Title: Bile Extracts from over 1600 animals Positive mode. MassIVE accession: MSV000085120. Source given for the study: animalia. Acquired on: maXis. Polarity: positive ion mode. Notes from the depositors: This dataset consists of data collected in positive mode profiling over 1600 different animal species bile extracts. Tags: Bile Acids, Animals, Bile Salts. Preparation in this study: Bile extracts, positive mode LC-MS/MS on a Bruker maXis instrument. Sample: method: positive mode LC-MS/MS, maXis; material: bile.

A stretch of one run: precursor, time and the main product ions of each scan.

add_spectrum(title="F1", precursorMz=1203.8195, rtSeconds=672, peakList={184.0769: 133, 621.4897: 99, 719.4176: 82, 719.4636: 119, 720.4858: 71, 725.5293: 58, 727.5734: 54, 740.5728: 73, 745.4909: 89, 746.5228: 56, 752.5270: 84, 756.5461: 51, 757.5806: 52, 778.4182: 71, 778.5309: 1000, 779.5367: 717, 780.5284: 140, 804.5004: 212, 804.5519: 915, 805.5531: 314, 806.5546: 138, 828.5569: 93, 829.5449: 69, 846.5172: 120, 846.5450: 129, 847.5519: 106, 848.5204: 93, 872.5037: 85})

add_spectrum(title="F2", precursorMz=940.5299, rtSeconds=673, peakList={146.9825: 606, 164.9981: 51, 465.2377: 74, 599.5041: 148, 600.4906: 50, 600.5164: 61, 619.4719: 46, 621.4868: 523, 622.4967: 265, 623.4752: 48, 623.5054: 50, 745.3712: 66, 745.4720: 378, 746.3943: 47, 746.4839: 246, 747.4841: 97, 778.5144: 80, 804.3427: 52, 804.4003: 60, 804.5488: 1000, 805.5579: 330, 806.5170: 99, 806.5608: 157})

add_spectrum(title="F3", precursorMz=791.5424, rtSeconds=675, peakList={146.9825: 595, 184.0735: 1000, 185.0747: 53, 573.4714: 57, 595.4624: 238, 596.4744: 225, 600.5010: 49, 607.4642: 85, 611.5037: 66, 621.4653: 224, 622.4890: 96, 623.4973: 67, 645.4674: 51, 656.6121: 118, 666.4692: 60, 719.4701: 341, 720.4604: 133, 721.4883: 86, 725.5560: 128, 726.5201: 49, 731.4637: 66, 735.4932: 57, 745.4823: 312, 746.4328: 50, 746.4898: 160, 778.5347: 638, 779.5417: 304, 780.5474: 67})

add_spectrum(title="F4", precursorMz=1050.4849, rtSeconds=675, peakList={146.9831: 288, 226.9536: 84, 595.4744: 198, 596.4810: 89, 622.5131: 40, 719.4659: 217, 720.4623: 133, 721.4919: 43, 778.3378: 63, 778.5281: 1000, 779.5352: 473, 780.5320: 156, 804.5443: 73, 846.5267: 95})

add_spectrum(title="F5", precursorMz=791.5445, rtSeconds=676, peakList={146.9803: 761, 164.9947: 82, 184.0732: 1000, 573.4897: 140, 574.5031: 90, 586.4789: 83, 595.4694: 389, 596.4648: 95, 597.4766: 81, 599.4967: 92, 608.4619: 91, 621.4812: 370, 622.4997: 166, 656.5472: 83, 656.5836: 98, 666.4872: 103, 719.4579: 340, 720.4617: 149, 725.5660: 164, 731.4708: 133, 745.4830: 324, 746.4299: 99, 746.4771: 214, 747.4822: 87, 778.4363: 88, 778.5328: 927, 779.5470: 284, 780.5341: 112})

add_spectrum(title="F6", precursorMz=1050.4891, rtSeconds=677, peakList={146.9796: 141, 573.4940: 48, 595.4691: 152, 596.4645: 103, 719.4619: 281, 720.4677: 135, 778.3767: 64, 778.5370: 1000, 779.5415: 469, 780.5605: 112, 804.5458: 57, 805.5485: 65, 846.5311: 73, 847.5434: 44})

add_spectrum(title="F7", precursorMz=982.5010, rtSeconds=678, peakList={146.9838: 348, 573.4658: 55, 595.4675: 224, 596.4725: 107, 719.4653: 335, 720.4613: 165, 778.3975: 60, 778.5369: 1000, 779.4518: 77, 779.5439: 486, 780.5187: 85, 780.5663: 95, 846.5324: 42})

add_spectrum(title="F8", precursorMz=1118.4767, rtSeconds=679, peakList={146.9849: 130, 184.0709: 87, 595.4800: 86, 596.4315: 51, 622.4814: 49, 719.4498: 126, 720.4570: 53, 745.4801: 128, 778.3752: 72, 778.5328: 1000, 779.3963: 68, 779.4403: 60, 779.5353: 407, 780.5445: 150, 804.5558: 116, 805.4919: 42, 805.5665: 76, 846.5169: 91, 847.5310: 74})

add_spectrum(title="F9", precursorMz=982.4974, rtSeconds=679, peakList={146.9844: 249, 595.3999: 73, 595.4694: 297, 596.4276: 52, 596.4761: 74, 719.3644: 50, 719.4570: 318, 720.4651: 207, 721.4727: 64, 778.5327: 1000, 779.4304: 48, 779.5401: 586, 780.5455: 167, 804.5549: 59, 846.5124: 53})

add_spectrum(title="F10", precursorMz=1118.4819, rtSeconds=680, peakList={146.9745: 65, 184.0728: 99, 595.4799: 66, 596.4745: 47, 719.4344: 159, 720.4705: 70, 721.4677: 50, 745.4703: 40, 752.5112: 69, 756.5482: 40, 778.2986: 43, 778.5338: 1000, 779.5109: 233, 780.4537: 45, 780.5408: 152, 804.4672: 59, 804.5085: 51, 804.5677: 131, 805.5284: 46, 806.5550: 52, 846.5135: 153, 847.4247: 56, 847.4801: 41, 847.5103: 52})

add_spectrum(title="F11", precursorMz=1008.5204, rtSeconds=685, peakList={146.9820: 232, 164.9966: 53, 226.9498: 98, 599.4984: 73, 600.4977: 46, 621.4858: 236, 622.4830: 85, 719.4833: 51, 745.4815: 278, 746.4819: 167, 778.4512: 53, 778.5480: 110, 804.3162: 43, 804.5527: 1000, 805.5599: 411, 806.5554: 134})

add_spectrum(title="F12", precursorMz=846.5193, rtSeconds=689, peakList={146.9811: 669, 573.4892: 228, 574.4931: 104, 575.4831: 50, 595.4683: 630, 596.4756: 230, 597.4750: 82, 719.2935: 41, 719.4587: 612, 720.4608: 213, 721.4553: 48, 778.5320: 1000, 779.3877: 42, 779.5339: 430, 780.5447: 161})
